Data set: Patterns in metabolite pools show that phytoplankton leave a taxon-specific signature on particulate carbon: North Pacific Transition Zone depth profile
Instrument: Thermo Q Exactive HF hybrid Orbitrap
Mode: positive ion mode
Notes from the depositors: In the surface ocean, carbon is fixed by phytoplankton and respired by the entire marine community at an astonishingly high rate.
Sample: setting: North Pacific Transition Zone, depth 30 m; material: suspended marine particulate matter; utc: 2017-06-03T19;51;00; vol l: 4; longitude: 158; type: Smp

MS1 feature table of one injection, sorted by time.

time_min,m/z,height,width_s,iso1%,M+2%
2.27,661.404,1.2e5,5,-,-
2.27,324.190,9.8e4,14,-,-
2.27,164.082,8.8e4,174,-,-
2.27,336.192,8.5e4,10,-,-
2.27,244.154,7.8e4,8,-,-
2.29,400.182,4.4e5,5,17,-
2.29,361.111,4.3e5,5,-,-
2.29,204.088,2.5e5,5,-,-
2.29,136.062,2.5e5,6,-,-
2.29,187.144,2.3e5,5,-,-
2.29,347.160,1.8e5,5,-,-
2.29,155.107,1.6e5,11,-,-
2.29,385.245,1.5e5,6,-,-
2.29,134.081,1.4e5,5,-,-
2.29,153.077,1.3e5,149,-,-
2.29,138.103,1.3e5,13,-,-
2.29,384.187,1.3e5,3,-,-
2.29,612.374,1.3e5,7,-,-
2.29,407.229,1.1e5,6,-,-
2.29,181.108,9.5e4,48,-,-
2.29,286.186,9.5e4,4,-,-
2.29,412.246,9.0e4,4,-,-
2.29,121.065,8.6e4,12,-,-
2.29,470.298,7.6e4,8,-,-
2.29,198.113,6.7e4,22,-,-
2.29,142.123,6.6e4,19,-,-
2.30,239.175,4.0e5,5,-,-
2.30,166.098,3.9e5,138,-,-
2.30,288.192,3.8e5,6,-,-
2.30,89.060,3.7e5,3,-,-
2.30,120.081,3.6e5,5,-,-
2.30,245.150,3.3e5,4,-,-
2.30,229.155,3.2e5,5,-,-
2.30,220.097,3.0e5,4,-,-
2.30,343.150,3.0e5,5,-,-
2.30,289.676,2.7e5,5,33,-
2.30,318.202,2.5e5,5,-,-
2.30,152.082,2.4e5,322,-,-
2.30,403.255,2.1e5,6,-,-
2.30,123.081,2.0e5,13,-,-
2.30,304.166,1.9e5,5,-,-
2.30,560.335,1.7e5,5,-,-
2.30,389.240,1.7e5,5,-,-
2.30,456.282,1.6e5,5,-,-
2.30,193.134,1.6e5,267,-,-
2.30,169.086,1.6e5,5,-,-
2.30,105.070,1.6e5,11,-,-
2.30,201.112,1.5e5,8,-,-
2.30,170.118,1.5e5,6,-,-
2.30,670.356,1.4e5,4,-,-
2.30,366.202,1.4e5,9,-,-
2.30,393.213,1.4e5,5,-,-
2.30,187.097,1.2e5,5,-,-
2.30,392.218,1.2e5,5,-,-
2.30,259.255,1.2e5,6,-,-
2.30,440.242,1.2e5,4,-,-
2.30,320.163,1.2e5,5,-,-
2.30,141.091,1.1e5,4,-,-
2.30,98.061,1.1e5,16,-,-
2.30,416.228,1.0e5,5,-,-
2.30,135.081,9.8e4,10,-,-
2.30,474.292,9.5e4,5,-,-
2.30,231.124,9.2e4,15,-,-
2.30,381.211,9.1e4,4,-,-
2.30,350.174,9.0e4,5,-,-
2.30,176.082,8.8e4,12,-,-
2.30,255.134,8.7e4,5,-,-
2.30,144.102,8.6e4,11,-,-
2.30,175.087,8.1e4,15,-,-
2.30,282.170,8.0e4,8,-,-
2.30,336.137,7.8e4,4,-,-
2.30,415.255,7.7e4,7,-,-
2.30,478.265,7.6e4,4,-,-
2.30,309.145,7.5e4,4,-,-
2.30,190.098,7.5e4,67,-,-
2.30,193.109,7.4e4,30,-,-
2.30,610.358,7.3e4,5,-,-
2.30,540.318,6.8e4,7,-,-
2.30,145.097,6.3e4,14,-,-
2.30,216.124,6.3e4,31,-,-
2.30,195.113,6.0e4,15,-,-
2.30,152.071,5.9e4,66,-,-
2.30,463.256,5.7e4,5,-,-
2.30,402.249,5.7e4,26,-,-
2.30,183.113,5.4e4,23,-,-
2.30,199.097,5.3e4,8,-,-
2.30,122.060,5.2e4,48,-,-
2.30,219.124,5.1e4,8,-,-
2.30,115.087,4.7e4,22,-,-
2.32,300.192,3.4e5,5,-,-
2.32,186.113,3.2e5,4,-,-
2.32,167.093,2.4e5,7,-,-
2.32,110.060,2.3e5,9,-,-
2.32,95.086,2.3e5,5,-,-
2.32,211.144,2.2e5,4,-,-
2.32,139.087,2.1e5,31,-,-
2.32,204.123,2.0e5,5,-,-
2.32,166.086,1.8e5,6,-,-
2.32,274.176,1.7e5,5,-,-
2.32,396.213,1.5e5,5,-,-
2.32,460.276,1.5e5,5,-,-
2.32,334.176,1.4e5,6,-,-
2.32,430.266,1.4e5,4,-,-
2.32,245.139,1.4e5,5,-,-
2.32,148.087,1.3e5,141,-,-
2.32,191.093,1.3e5,6,-,-
2.32,196.145,1.3e5,5,-,-
2.32,86.097,1.2e5,8,-,-
2.32,316.285,1.2e5,4,-,-
2.32,137.071,1.2e5,22,-,-
2.32,190.108,1.2e5,211,-,-
2.32,371.229,1.2e5,4,-,-
2.32,267.134,1.1e5,5,-,-
2.32,345.213,1.1e5,5,-,-
2.32,227.139,1.0e5,17,-,-
2.32,189.113,1.0e5,122,-,-
2.32,232.119,1.0e5,11,-,-
2.32,225.134,9.9e4,4,-,-
2.32,187.108,9.5e4,32,-,-
2.32,494.261,9.4e4,5,-,-
2.32,448.210,8.8e4,4,-,-
2.32,154.080,8.5e4,5,-,-
2.32,174.113,8.4e4,4,-,-
2.32,131.082,8.4e4,26,-,-
2.32,210.113,8.2e4,17,-,-
2.32,206.139,8.1e4,4,-,-
2.32,284.197,8.0e4,12,-,-
2.32,141.102,7.7e4,24,-,-
2.32,256.166,7.4e4,13,-,-
2.32,128.107,7.2e4,10,-,-
2.32,310.175,7.1e4,6,-,-
2.32,446.261,6.9e4,5,-,-
2.32,416.250,6.9e4,4,-,-
2.32,244.119,6.8e4,15,-,-
2.32,82.066,6.6e4,23,-,-
2.32,150.066,6.5e4,58,-,-
2.32,137.082,6.4e4,32,-,-
2.32,163.087,6.2e4,47,-,-
2.32,106.065,6.1e4,26,-,-
2.32,423.224,5.9e4,4,-,-
2.32,288.144,5.5e4,41,-,-
2.32,147.113,5.5e4,93,-,-
2.32,139.075,5.4e4,6,-,-
2.32,225.123,5.3e4,31,-,-
2.32,170.129,5.1e4,62,-,-
2.33,178.086,4.5e5,6,-,-
2.33,136.076,4.2e5,6,-,-
2.33,228.123,2.8e5,12,-,-
2.33,315.301,2.6e5,8,30,-
2.33,163.098,2.2e5,7,-,-
2.33,164.107,1.9e5,14,-,-
2.33,142.098,1.6e5,6,-,-
2.33,84.045,1.4e5,15,-,-
2.33,380.174,1.1e5,9,-,-
2.33,187.004,1.1e5,6,-,-
2.33,135.067,1.0e5,35,-,-
2.33,190.072,1.0e5,6,-,-
2.33,169.097,9.0e4,26,-,-
2.33,166.109,8.8e4,5,-,-
2.33,173.128,8.5e4,9,-,-
2.33,84.056,8.5e4,15,-,-
2.33,157.097,8.4e4,267,-,-
2.33,180.113,8.2e4,140,-,-
2.33,134.071,8.2e4,122,-,-
2.33,330.203,6.9e4,5,-,-
2.33,168.102,6.8e4,16,-,-
2.33,230.102,6.6e4,5,-,-
2.33,205.109,6.5e4,48,-,-
2.33,154.086,6.5e4,21,-,-
2.33,258.170,6.3e4,6,-,-
2.33,167.118,5.6e4,82,-,-
2.35,194.118,3.0e5,322,-,-
2.35,131.118,2.7e5,217,-,-
2.35,231.134,2.4e5,27,-,-
2.35,224.092,2.1e5,6,-,-
2.35,106.087,2.1e5,214,-,-
2.35,111.067,1.7e5,307,-,-
2.35,222.112,1.5e5,219,-,-
2.35,394.189,1.1e5,7,-,-
2.35,139.018,9.9e4,46,-,-
2.35,140.118,9.7e4,18,-,-
2.35,258.117,7.9e4,19,-,-
2.35,105.066,6.7e4,215,-,-
2.35,329.280,6.7e4,28,-,-
2.35,422.184,6.2e4,14,-,-
2.35,134.118,5.5e4,21,-,-
2.35,164.093,5.3e4,42,-,-
2.35,168.088,4.8e4,9,-,-
2.35,199.181,4.7e4,40,-,-
2.37,194.085,3.7e5,212,17,-
2.37,86.061,3.3e5,12,-,-
2.37,298.097,2.7e5,9,-,-
2.37,168.069,1.4e5,215,-,-
2.37,156.077,1.2e5,122,-,-
2.37,127.062,9.5e4,259,-,-
2.37,336.148,6.3e4,10,-,-
2.37,290.062,6.0e4,34,-,-
2.37,578.274,5.8e4,24,-,-
2.37,348.155,4.9e4,5,-,-
2.37,304.187,4.6e4,22,-,-
2.38,225.207,2.3e5,44,-,-
2.38,116.119,1.6e5,198,-,-
2.38,129.077,7.7e4,85,-,-
2.38,442.256,7.2e4,5,-,-
2.38,177.077,5.8e4,11,-,-
2.38,101.060,5.3e4,7,-,-
2.40,126.103,3.9e5,153,-,-
2.40,69.045,2.1e5,170,-,-
2.40,115.123,1.1e5,67,-,-
2.40,330.264,5.3e4,12,-,-
2.41,214.099,2.7e5,245,-,-
2.41,467.147,8.5e4,28,-,-
2.41,114.055,4.9e4,77,-,-
2.41,323.175,4.8e4,15,-,-
2.43,128.082,2.5e5,127,-,-
2.43,128.954,1.3e5,37,-,-
2.43,195.107,8.4e4,25,-,-
2.43,260.186,5.0e4,5,-,-
2.43,270.134,4.7e4,12,-,-
2.43,111.075,4.4e4,7,-,-
2.44,656.253,3.6e5,112,30,15
2.44,250.051,2.1e5,122,-,-
2.44,213.094,1.7e5,43,-,-
2.44,212.033,1.2e5,32,-,-
2.44,126.078,9.5e4,150,-,-
2.44,445.667,8.9e4,42,-,-
2.44,285.153,8.7e4,14,-,-
2.44,152.047,5.4e4,87,-,-
2.44,261.160,5.0e4,41,-,-
2.46,550.709,1.7e5,37,-,-
2.46,340.123,5.7e4,30,-,-
2.46,275.143,5.3e4,6,-,-
2.46,867.340,4.5e4,13,-,-
2.50,339.621,2.2e5,97,-,-
2.50,152.118,4.4e4,34,-,-
2.52,115.051,4.5e4,142,-,-
2.53,269.035,4.6e4,32,-,-
2.55,89.071,2.1e5,15,-,-
2.55,236.073,1.2e5,247,-,-
2.55,329.134,7.9e4,18,-,-
2.56,79.022,1.7e5,11,-,-
2.58,112.051,4.2e5,18,-,-
2.58,180.077,5.9e4,21,-,-
2.59,461.139,5.5e4,24,-,-
2.59,166.975,5.2e4,53,-,-
2.61,256.059,9.7e4,44,-,-
2.64,84.064,4.5e5,167,-,-
2.64,151.092,1.8e5,11,-,-
2.64,282.095,5.0e4,23,-,-
2.65,146.060,4.5e4,11,-,-
2.67,126.078,8.4e4,65,-,-
2.71,551.709,4.7e4,36,-,-
2.73,414.989,8.6e4,66,-,-
2.73,119.086,7.9e4,23,-,-
2.74,272.970,9.2e4,185,-,-
2.74,447.160,8.4e4,36,-,-
2.74,249.127,4.3e4,11,-,-
2.77,476.168,6.7e4,24,-,-
2.79,97.040,2.6e5,12,-,-
2.82,149.014,4.4e4,55,-,-
2.83,158.154,5.0e4,175,-,-
2.85,313.996,6.7e4,130,-,-
2.88,398.994,5.5e4,58,-,-
2.88,656.754,4.6e4,8,-,-
2.89,147.984,2.5e5,64,-,-
2.89,354.940,9.5e4,100,-,-
2.89,195.124,6.5e4,155,-,-
2.89,88.051,6.4e4,183,-,-
2.89,136.022,4.7e4,145,-,-
2.93,154.097,1.5e5,41,-,-
2.93,168.096,8.0e4,20,-,-
2.94,88.076,4.2e5,12,-,-
2.96,283.165,5.5e4,83,-,-
2.96,318.202,5.1e4,41,-,-
2.97,102.075,7.7e4,150,-,-
3.00,127.050,1.0e5,56,-,-
3.02,383.218,4.5e5,337,-,-
3.02,165.008,1.6e5,69,-,-
3.02,295.165,1.3e5,36,-,-
3.02,256.264,4.3e4,99,-,-
3.03,166.061,2.5e5,13,-,-
3.03,314.186,1.0e5,23,-,-
3.03,148.097,7.6e4,25,-,-
3.03,359.229,6.3e4,43,-,-
3.03,315.191,6.2e4,23,-,-
3.03,192.096,5.2e4,22,-,-
3.03,388.197,5.0e4,47,-,-
3.03,123.048,5.0e4,11,-,-
3.05,257.165,9.7e4,269,-,-
3.05,135.097,5.0e4,28,-,-
3.14,339.921,4.9e4,66,-,-
3.14,373.962,4.7e4,63,-,-
3.21,237.123,3.3e5,23,14,-
3.21,551.709,5.4e4,18,-,-
3.23,274.176,7.7e4,30,-,-
3.23,281.888,7.3e4,48,-,-
3.24,124.112,4.9e4,91,-,-
3.26,153.102,1.7e5,32,-,-
3.26,147.977,4.5e4,60,-,-
3.27,103.956,2.2e5,194,-,-
3.27,105.954,1.2e5,64,-,-
3.27,396.213,6.1e4,36,-,-
3.27,236.910,4.8e4,53,-,-
3.27,219.124,4.5e4,170,-,-
3.29,279.890,2.1e5,65,-,-
3.29,300.192,1.6e5,56,-,-
3.29,213.094,1.4e5,21,-,-
3.29,128.071,1.1e5,17,-,-
3.29,413.778,6.3e4,19,-,-
3.29,290.106,6.2e4,19,-,-
3.29,192.113,5.8e4,183,-,-
3.29,328.842,4.6e4,24,-,-
3.30,150.113,2.6e5,12,-,-
3.30,442.869,2.0e5,53,-,-
3.30,444.867,1.9e5,20,-,-
3.30,277.890,1.5e5,47,-,-
3.30,130.967,1.4e5,63,-,-
3.30,145.979,1.0e5,55,-,-
3.30,187.004,8.3e4,50,-,-
3.30,456.885,7.9e4,23,-,-
3.30,240.123,6.7e4,50,-,-
3.30,132.965,6.5e4,55,-,-
3.30,234.912,6.1e4,43,-,-
3.30,312.910,5.5e4,66,-,-
3.30,415.776,4.8e4,6,-,-
3.32,282.279,3.6e5,309,-,-
3.32,192.888,1.5e5,53,-,-
3.32,194.886,1.4e5,55,-,-
3.32,219.899,1.2e5,40,-,-
3.32,221.897,1.1e5,54,-,-
3.32,167.007,8.5e4,59,-,-
3.32,458.883,6.7e4,53,-,-
3.32,182.129,4.7e4,41,-,-
3.32,323.175,4.6e4,42,-,-
3.32,315.043,4.5e4,46,-,-
3.33,152.057,2.9e5,16,-,-
3.33,102.067,1.4e5,305,-,-
3.33,150.078,8.4e4,16,-,-
3.37,243.137,7.8e4,14,-,-
3.37,118.062,6.2e4,13,-,-
3.38,220.061,6.4e4,12,-,-
3.38,220.083,4.5e4,19,-,-
3.40,166.053,1.6e5,12,-,-
3.41,284.149,3.3e5,28,-,-
3.41,409.167,5.2e4,10,-,-
3.43,225.087,9.5e4,17,-,-
3.43,329.134,9.3e4,24,-,-
3.43,172.181,7.7e4,313,-,-
3.43,174.149,6.1e4,26,-,-
3.43,422.184,5.2e4,23,-,-
3.47,414.226,8.2e4,16,-,-
3.47,225.122,5.9e4,26,-,-
3.49,145.076,5.0e4,179,-,-
3.49,173.092,4.8e4,23,-,-
3.49,224.139,4.5e4,27,-,-
3.53,375.224,5.5e4,27,-,-
3.53,330.202,4.9e4,45,-,-
3.53,208.108,4.5e4,17,-,-
3.55,141.066,1.6e5,16,-,-
3.55,345.213,7.0e4,39,-,-
3.55,172.097,5.8e4,31,-,-
3.55,389.185,4.4e4,10,-,-
3.56,292.014,4.1e5,225,-,-
3.56,267.134,1.0e5,29,-,-
3.56,155.118,4.3e4,77,-,-
3.59,263.139,9.1e4,45,-,-
3.59,463.197,7.5e4,21,-,-
3.59,223.108,5.8e4,18,-,-
3.59,192.087,4.6e4,28,-,-
3.61,116.071,3.1e5,21,-,-
3.61,173.100,1.1e5,13,-,-
3.61,304.187,1.0e5,28,-,-
3.61,114.128,4.3e4,41,-,-
3.62,251.991,1.2e5,222,-,-
3.62,98.061,1.0e5,40,-,-
3.62,180.088,7.3e4,19,-,-
3.65,75.056,1.5e5,15,-,-
3.67,281.150,2.0e5,25,-,-
3.68,170.100,2.9e5,10,-,-
3.68,246.037,1.3e5,23,-,-
3.68,279.137,4.7e4,20,-,-
3.68,176.118,4.5e4,106,-,-
3.70,229.155,3.5e5,26,15,-
3.70,125.079,2.2e5,6,-,-
3.70,168.066,1.6e5,6,-,-
3.70,170.078,7.3e4,7,-,-
3.72,233.150,3.7e5,35,-,-
3.72,97.084,1.1e5,6,-,-
3.72,172.081,4.8e4,5,-,-
3.72,189.095,4.8e4,7,-,-
3.73,444.238,4.4e4,24,-,-
3.75,154.080,3.6e5,6,-,-
3.75,352.187,5.5e4,17,-,-
3.78,111.092,4.4e5,39,-,-
3.78,143.082,2.3e5,328,-,-
3.78,228.099,8.2e4,7,-,-
3.78,286.176,7.5e4,61,-,-
3.78,357.213,5.6e4,74,-,-
3.78,234.153,4.7e4,28,-,-
3.79,246.170,8.2e4,45,-,-
